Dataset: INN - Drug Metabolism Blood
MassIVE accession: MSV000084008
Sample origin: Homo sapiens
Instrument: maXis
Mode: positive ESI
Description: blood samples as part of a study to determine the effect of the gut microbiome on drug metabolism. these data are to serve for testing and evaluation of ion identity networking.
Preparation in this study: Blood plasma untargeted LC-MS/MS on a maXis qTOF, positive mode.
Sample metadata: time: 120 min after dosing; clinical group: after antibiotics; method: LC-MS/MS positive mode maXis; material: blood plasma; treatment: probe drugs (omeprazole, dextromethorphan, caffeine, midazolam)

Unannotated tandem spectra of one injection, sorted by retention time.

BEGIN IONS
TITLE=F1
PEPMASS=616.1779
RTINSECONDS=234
147.0327 66
186.9589 59
207.9503 54
266.8725 54
332.8847 66
353.1328 54
358.2003 62
376.9016 55
393.9652 72
441.9748 57
455.9952 106
462.1870 61
477.9814 113
498.1596 74
539.2283 57
557.1619 215
558.1655 82
581.2471 99
596.7955 69
614.1818 217
614.3442 79
616.1772 999
END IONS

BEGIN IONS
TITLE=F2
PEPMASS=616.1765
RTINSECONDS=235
80.0521 37
161.0788 34
274.8223 40
304.9135 35
331.9550 46
333.2115 40
333.6833 42
365.2506 37
393.9690 67
469.0997 43
469.6861 42
494.2147 36
498.1479 89
499.1637 69
540.0039 87
542.0131 40
557.1632 188
558.1683 100
559.1729 40
599.2490 69
614.1797 101
616.1766 999
END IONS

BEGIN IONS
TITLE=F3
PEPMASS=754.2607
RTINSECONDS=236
129.0507 101
237.1334 109
272.0914 94
286.1365 274
287.1413 96
299.1414 999
300.1407 170
310.1136 84
317.0955 94
350.1326 101
450.1115 323
450.1425 160
468.1279 365
584.2582 964
584.6772 104
585.2858 200
679.3018 91
729.3859 91
736.9202 91
737.2161 91
738.2441 123
752.3937 94
END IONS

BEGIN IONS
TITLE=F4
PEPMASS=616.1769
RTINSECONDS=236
171.1059 21
219.1226 20
262.9169 21
299.1386 29
329.9542 35
335.1816 17
396.4472 19
441.8584 23
443.2026 35
452.2850 26
472.8381 18
496.1517 31
498.1541 49
499.1507 18
540.0023 30
555.1570 20
557.1693 108
558.1633 44
560.1592 19
599.2682 41
614.1846 54
616.1784 999
END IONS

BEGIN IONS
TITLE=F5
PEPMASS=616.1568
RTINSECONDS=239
202.1552 118
226.1140 138
226.9503 149
255.9281 138
334.9323 146
366.9418 114
373.1355 118
388.2016 146
445.0772 138
446.0500 114
496.1085 138
502.0463 146
513.1207 114
540.0085 197
557.1649 999
558.1555 173
572.1442 114
574.1620 138
583.2499 149
592.2180 177
598.2281 224
614.1826 173
END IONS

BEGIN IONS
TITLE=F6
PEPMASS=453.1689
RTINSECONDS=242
139.0339 95
179.9928 67
280.8675 54
314.9342 73
318.8032 80
333.1323 76
409.0554 60
428.7432 39
453.1716 999
END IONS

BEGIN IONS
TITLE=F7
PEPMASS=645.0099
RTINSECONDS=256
221.9178 407
283.1065 394
326.9684 302
341.1576 302
342.9614 500
352.9159 302
354.7925 342
420.9995 355
446.8024 355
454.9960 342
476.8263 342
532.8025 526
543.7852 315
562.8225 460
581.2357 421
584.4118 513
586.2525 447
593.8473 407
598.8384 355
606.2238 355
643.4491 315
645.0169 999
END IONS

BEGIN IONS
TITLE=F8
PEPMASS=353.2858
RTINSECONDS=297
81.0662 47
82.9444 76
93.0365 41
99.1164 90
107.0532 44
113.0792 47
117.0721 58
127.0922 97
129.0716 53
131.0872 81
147.0796 49
163.9170 51
212.8917 42
222.1527 47
230.1433 44
251.2815 66
273.2236 41
289.2179 49
311.8868 68
313.2923 148
331.3061 999
349.3029 47
END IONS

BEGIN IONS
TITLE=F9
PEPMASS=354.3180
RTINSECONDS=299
77.0047 73
79.0199 177
93.0342 64
97.1004 66
131.0873 152
143.0897 87
147.0862 197
160.9411 60
166.9717 87
202.8970 58
222.8725 93
257.2321 79
289.9453 66
292.2494 98
295.2739 69
303.2712 60
313.2908 270
331.3036 999
332.3021 129
343.2651 102
349.3182 60
354.3228 386
END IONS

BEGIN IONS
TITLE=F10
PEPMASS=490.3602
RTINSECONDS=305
79.0534 225
135.0785 205
159.1163 225
171.0302 184
171.1400 138
207.1361 205
211.0952 159
221.2187 159
282.2645 190
299.2668 184
319.2173 215
333.1521 225
339.2121 149
379.2777 164
424.1138 164
453.2895 179
475.4080 230
484.9203 205
487.2787 246
487.3523 712
488.3495 507
490.3586 999
END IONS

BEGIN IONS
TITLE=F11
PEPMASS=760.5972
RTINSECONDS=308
175.9638 87
184.0739 999
185.0768 145
224.1082 74
244.8319 90
432.7111 74
477.2858 71
482.0166 69
536.4193 100
552.8160 76
555.1161 87
621.1992 74
673.8893 87
712.7772 95
721.3392 100
739.1558 95
740.2325 79
756.4587 79
758.4473 74
758.5748 153
759.0262 124
760.5870 603
END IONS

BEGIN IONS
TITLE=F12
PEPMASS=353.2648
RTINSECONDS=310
95.0143 97
101.0384 110
114.0810 97
117.0691 102
125.1349 89
174.9886 213
176.9863 92
184.0713 137
185.0146 105
187.0124 121
192.0070 97
213.0462 167
245.0734 94
295.2786 124
311.1606 121
312.1561 113
313.2904 450
329.1599 565
331.3037 999
332.3129 202
351.2324 213
353.2609 859
END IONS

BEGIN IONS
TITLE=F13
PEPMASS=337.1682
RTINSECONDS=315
158.9951 58
171.0012 113
174.9926 79
182.9934 71
184.9853 57
185.0129 112
185.0482 85
187.0006 67
189.0049 110
198.0175 55
199.0272 113
200.9981 84
203.0183 73
213.0441 67
225.0423 217
228.0469 57
239.0581 62
247.1039 55
267.0817 73
333.1391 71
335.1486 134
337.1684 999
END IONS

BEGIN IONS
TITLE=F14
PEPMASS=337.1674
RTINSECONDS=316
165.0185 81
167.0349 58
170.9956 156
171.0363 112
179.0391 61
182.9945 71
185.0156 112
189.0064 204
195.0684 63
198.9982 93
199.0260 90
203.0197 129
211.0246 77
225.0426 332
227.0349 59
227.0536 72
239.0362 63
239.0580 164
267.0851 77
295.1222 79
335.1539 150
337.1694 999
END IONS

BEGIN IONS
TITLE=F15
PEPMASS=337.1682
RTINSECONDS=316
170.9967 221
174.9986 65
181.0506 85
182.9974 129
185.0143 99
185.0494 58
188.9700 56
189.0062 121
191.0383 62
196.9896 62
199.0005 327
199.0246 99
200.9953 95
225.0409 165
229.0438 62
239.0547 211
239.0955 59
242.8415 78
253.0761 110
333.1344 73
335.1513 167
337.1679 999
END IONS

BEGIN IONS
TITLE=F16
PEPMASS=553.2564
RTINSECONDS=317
124.1169 82
227.8557 67
231.9531 78
255.0706 67
272.1880 80
298.3558 63
309.1276 102
327.2663 76
338.1594 87
370.7921 84
393.2407 67
395.1500 80
423.3119 76
439.1186 67
449.3919 65
451.8199 74
475.3957 69
521.3983 82
550.3854 65
550.6351 279
551.6315 242
553.2571 999
END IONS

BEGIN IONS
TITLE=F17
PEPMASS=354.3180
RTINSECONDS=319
75.0260 201
81.0700 283
85.0466 220
89.0376 97
93.0361 151
95.0156 135
101.0454 145
117.0731 276
139.0797 104
145.1211 107
165.0941 119
189.1618 97
229.1962 110
266.1469 138
295.2794 292
296.2770 113
301.2820 138
313.2870 393
315.8159 116
331.3031 999
332.3048 163
354.3218 556
END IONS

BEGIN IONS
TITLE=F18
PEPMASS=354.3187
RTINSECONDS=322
85.0419 113
90.9814 98
103.0556 79
109.1001 73
115.0561 71
117.0553 71
117.0748 156
132.0893 73
145.1032 71
147.0811 148
163.1192 88
229.1998 83
251.2068 73
295.2806 96
313.2950 327
314.2981 135
315.2936 98
329.9152 92
331.3054 999
332.3056 387
349.3192 184
354.3199 560
END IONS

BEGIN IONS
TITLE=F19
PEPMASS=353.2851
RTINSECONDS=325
77.0045 200
102.0406 166
113.0780 325
115.0577 166
131.0906 383
145.1035 194
147.0826 160
156.9821 194
166.0952 194
196.7937 211
215.0295 171
261.2313 166
313.1799 166
313.2990 685
321.1450 257
331.1736 337
331.3076 999
332.3134 388
333.1745 166
350.9078 171
351.1820 177
351.2532 280
END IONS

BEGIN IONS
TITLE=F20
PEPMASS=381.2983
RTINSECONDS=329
169.0307 30
179.0764 18
181.0519 31
185.0106 36
189.0029 59
199.0178 21
201.0216 23
203.0211 24
205.0223 23
217.0382 19
241.0727 26
243.0727 19
337.1735 33
338.3438 24
339.1844 128
340.1909 44
341.1816 48
342.1857 22
357.1929 187
358.1887 20
359.1916 60
381.2990 999
END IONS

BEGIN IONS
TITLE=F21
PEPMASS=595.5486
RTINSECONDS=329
79.0188 38
105.0719 31
143.0913 31
167.1051 27
181.0517 25
195.1384 26
201.0150 31
211.1053 30
247.2464 34
284.8098 26
288.7271 38
343.2612 45
373.1809 27
390.3414 25
465.3177 29
577.5384 144
578.5361 60
592.4343 31
593.3369 34
593.4142 32
593.4626 30
595.5469 999
END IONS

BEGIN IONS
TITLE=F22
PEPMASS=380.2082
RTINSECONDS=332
110.9746 302
151.0049 336
169.0510 336
176.9828 336
183.0445 269
185.0103 588
185.9940 243
187.0109 294
199.0238 285
203.0199 470
207.0439 269
217.0406 470
237.0927 294
239.0552 277
243.0662 302
249.1143 403
283.1244 319
301.0930 252
339.1831 999
340.1878 269
341.1841 294
357.1953 756
END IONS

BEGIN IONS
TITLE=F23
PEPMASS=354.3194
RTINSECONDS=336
79.0209 94
80.9477 90
108.0547 73
117.0727 160
127.0952 87
131.0857 119
146.1062 73
147.0831 264
189.1741 75
197.2231 80
200.8600 99
227.2171 77
293.0883 77
295.2818 162
303.2737 82
311.2761 75
313.2923 450
314.3055 75
327.2188 94
331.2557 75
331.3033 999
332.3076 215
END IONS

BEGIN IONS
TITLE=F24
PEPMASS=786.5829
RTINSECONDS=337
184.0739 999
185.0704 42
381.2935 24
418.9436 21
449.3643 25
487.2881 41
619.3004 26
624.1253 22
723.4977 30
764.6216 21
782.5637 34
783.5704 72
784.5914 52
END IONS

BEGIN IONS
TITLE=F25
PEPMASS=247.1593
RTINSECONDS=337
80.9459 47
107.9694 106
111.1152 40
118.9723 79
124.0584 94
124.0857 999
125.0613 39
125.0901 92
189.1145 40
190.1219 44
206.1471 55
233.8987 42
END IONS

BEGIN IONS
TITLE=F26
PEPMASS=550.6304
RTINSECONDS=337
77.0394 130
90.9776 118
166.0760 105
168.0654 83
178.8859 89
181.0922 76
247.1099 86
284.8184 83
323.1460 118
361.3495 80
363.1752 86
381.3052 239
389.2925 95
449.3130 80
487.1571 99
495.3450 83
503.4261 86
531.4357 83
532.1009 99
532.4120 73
548.3884 80
550.6311 999
END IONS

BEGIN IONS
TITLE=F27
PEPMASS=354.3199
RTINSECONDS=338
81.0649 73
118.0591 90
127.0907 90
129.0727 152
131.0867 125
137.1314 76
139.1445 84
145.1044 87
163.1494 136
174.9568 90
250.1577 142
295.2793 76
295.3073 103
297.2461 73
313.2897 512
314.2905 174
331.3025 999
332.3048 536
333.3113 87
349.3127 147
351.7881 79
354.3146 417
END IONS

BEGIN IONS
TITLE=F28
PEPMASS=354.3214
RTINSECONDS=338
99.0604 93
111.0606 105
113.0784 210
131.0871 223
135.0840 130
147.0837 285
165.0926 88
174.9926 90
230.1340 98
251.1266 105
268.8221 98
278.1602 93
295.2712 115
303.2741 90
313.2903 468
314.2982 223
331.3028 999
332.2796 108
332.3087 376
349.2808 100
350.3198 100
354.3223 643
END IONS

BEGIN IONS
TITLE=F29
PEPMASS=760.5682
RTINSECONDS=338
166.0615 29
184.0737 999
185.0780 48
185.9381 20
190.8994 30
216.9158 20
302.2352 26
391.9939 24
395.9549 31
433.2010 21
511.7262 37
553.2672 30
572.4553 23
586.6112 23
589.4427 25
595.4420 21
597.4628 26
632.2240 28
637.5648 21
721.3404 31
757.6302 23
758.5698 139
END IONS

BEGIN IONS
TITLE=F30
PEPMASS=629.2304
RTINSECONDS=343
223.0611 520
224.0590 129
225.0455 109
287.0077 124
297.0873 213
299.0618 233
331.1040 472
355.0700 396
359.0579 99
360.0230 167
371.1011 999
371.1468 142
372.1017 218
373.1094 233
374.0765 124
391.2075 145
392.1954 124
431.8232 101
446.1194 145
447.1359 96
475.2536 101
626.4097 124
END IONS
